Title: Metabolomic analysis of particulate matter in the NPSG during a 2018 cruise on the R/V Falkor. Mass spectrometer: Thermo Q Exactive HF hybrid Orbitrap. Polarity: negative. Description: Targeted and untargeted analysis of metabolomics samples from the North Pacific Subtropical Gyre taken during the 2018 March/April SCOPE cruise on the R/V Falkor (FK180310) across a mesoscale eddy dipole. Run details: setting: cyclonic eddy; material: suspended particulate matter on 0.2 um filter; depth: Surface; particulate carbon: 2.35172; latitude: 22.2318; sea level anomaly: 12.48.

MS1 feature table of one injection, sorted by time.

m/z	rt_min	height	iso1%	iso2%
576.801	19.36	7.8e4	-	-
126.030	19.36	7.8e4	-	-
339.904	19.37	2.0e5	-	-
141.965	19.37	1.4e5	-	-
142.962	19.37	1.3e5	-	-
116.933	19.37	1.1e5	-	-
515.832	19.41	1.8e5	-	-
85.028	19.41	1.3e5	-	-
94.029	19.42	1.9e5	-	-
654.785	19.42	1.9e5	-	-
181.958	19.42	1.8e5	-	-
117.018	19.44	8.8e4	-	-
61.004	19.45	1.4e5	-	-
61.009	19.47	1.8e5	-	-
125.899	19.47	1.4e5	-	-
127.039	19.47	1.4e5	-	-
101.023	19.47	1.3e5	-	-
60.870	19.50	6.3e5	-	-
222.915	19.53	5.8e5	-	-
137.940	19.53	3.1e5	-	-
118.941	19.53	1.8e5	-	-
124.982	19.53	1.5e5	-	-
93.008	19.54	4.1e5	-	-
177.077	19.54	3.7e5	-	-
69.008	19.54	3.2e5	-	-
147.067	19.54	3.2e5	-	-
191.057	19.54	1.5e5	-	-
228.089	19.54	1.5e5	-	-
109.941	19.54	1.2e5	-	-
196.935	19.54	1.2e5	-	-
201.078	19.54	1.1e5	-	-
172.062	19.56	2.0e5	-	-
248.927	19.57	1.6e5	-	-
84.989	19.59	4.9e5	-	-
312.902	19.60	5.6e5	-	-
74.961	19.60	2.9e5	-	-
262.908	19.62	4.7e5	-	-
182.955	19.62	1.9e5	-	-
328.880	19.63	4.5e5	-	-
180.926	19.65	4.2e5	-	-
